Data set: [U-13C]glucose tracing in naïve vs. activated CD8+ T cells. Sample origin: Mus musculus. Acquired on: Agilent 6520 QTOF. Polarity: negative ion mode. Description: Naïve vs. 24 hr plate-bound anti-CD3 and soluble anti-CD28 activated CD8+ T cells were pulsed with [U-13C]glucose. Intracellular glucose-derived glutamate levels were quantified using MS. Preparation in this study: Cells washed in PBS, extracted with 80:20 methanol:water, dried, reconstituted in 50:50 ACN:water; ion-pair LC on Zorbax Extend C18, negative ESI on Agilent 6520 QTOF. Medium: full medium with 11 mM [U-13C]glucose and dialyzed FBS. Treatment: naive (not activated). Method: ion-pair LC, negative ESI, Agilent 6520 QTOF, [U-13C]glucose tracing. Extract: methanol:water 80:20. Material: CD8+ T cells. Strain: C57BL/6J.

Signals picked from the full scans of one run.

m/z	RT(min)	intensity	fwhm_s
181.066	6.47	1.3e3	2
770.722	6.47	1.1e3	3
896.650	6.47	1.1e3	3
1032.622	6.48	1.3e3	4
379.145	6.48	1.2e3	5
586.781	6.48	1.1e3	2
890.680	6.48	2.9e3	4
906.698	6.48	1.6e3	3
260.891	6.48	1.6e3	5
748.738	6.49	3.4e3	4
884.711	6.49	2.5e3	4
754.705	6.49	1.7e3	4
318.872	6.49	1.4e3	2
504.819	6.49	1.1e3	2
952.687	6.49	1.1e3	1
583.795	6.49	1.4e3	2
617.797	6.49	1.4e3	2
654.761	6.49	1.2e3	2
1016.606	6.49	1.2e3	3
726.756	6.49	1.1e3	2
590.786	6.49	1.1e3	3
948.625	6.50	2.7e3	2
942.648	6.50	2.6e3	3
852.679	6.50	2.4e3	3
868.698	6.50	2.2e3	3
541.791	6.50	1.7e3	2
649.746	6.50	1.5e3	2
688.760	6.50	1.3e3	3
683.737	6.50	1.1e3	2
874.664	6.50	2.9e3	3
612.764	6.50	2.6e3	4
822.690	6.50	2.5e3	4
964.633	6.50	2.2e3	3
1068.583	6.50	1.7e3	2
720.727	6.50	1.7e3	2
567.781	6.50	1.6e3	2
646.759	6.50	1.3e3	2
462.811	6.50	1.2e3	2
757.764	6.50	1.1e3	4
507.800	6.50	1.1e3	2
664.735	6.51	2.4e3	3
833.682	6.51	1.8e3	2
451.824	6.51	1.6e3	2
638.754	6.51	1.5e3	2
915.649	6.51	1.4e3	2
496.809	6.51	1.4e3	2
713.724	6.51	1.3e3	1
380.853	6.51	3.6e3	3
154.928	6.51	2.4e3	3
511.802	6.51	2.3e3	2
288.887	6.51	2.2e3	5
568.796	6.51	1.6e3	4
664.812	6.51	1.6e3	3
675.807	6.51	1.5e3	1
773.705	6.51	1.5e3	3
653.742	6.51	1.4e3	2
844.675	6.51	1.3e3	3
593.763	6.51	1.3e3	2
724.711	6.51	1.2e3	1
1084.593	6.51	1.2e3	2
986.618	6.51	1.1e3	3
1073.599	6.51	1.1e3	2
691.740	6.52	3.1e3	2
631.762	6.52	2.8e3	2
489.820	6.52	2.7e3	2
238.911	6.52	2.6e3	4
582.771	6.52	2.5e3	2
751.719	6.52	2.5e3	2
571.782	6.52	2.4e3	2
702.730	6.52	2.4e3	2
1024.611	6.52	2.2e3	1
931.657	6.52	2.0e3	1
593.846	6.52	1.8e3	2
604.838	6.52	1.5e3	3
440.828	6.52	1.4e3	1
1035.605	6.52	1.4e3	2
1095.583	6.52	1.3e3	1
1166.560	6.52	1.2e3	1
146.947	6.52	1.1e3	5
582.854	6.52	1.1e3	1
1133.577	6.52	1.1e3	2
729.739	6.52	3.4e3	2
849.694	6.52	2.9e3	1
1002.629	6.52	2.6e3	1
920.666	6.52	2.4e3	2
467.838	6.52	2.3e3	2
871.679	6.52	2.2e3	2
811.700	6.52	2.1e3	2
991.638	6.52	2.0e3	1
953.639	6.52	1.9e3	1
1040.623	6.52	1.8e3	1
1062.611	6.52	1.7e3	1
1144.571	6.52	1.6e3	2
1111.599	6.52	1.6e3	1
1051.621	6.52	1.5e3	1
1013.619	6.52	1.4e3	2
900.674	6.52	1.3e3	1
893.669	6.52	1.3e3	3
973.319	6.52	1.1e3	1
778.724	6.52	3.5e3	2
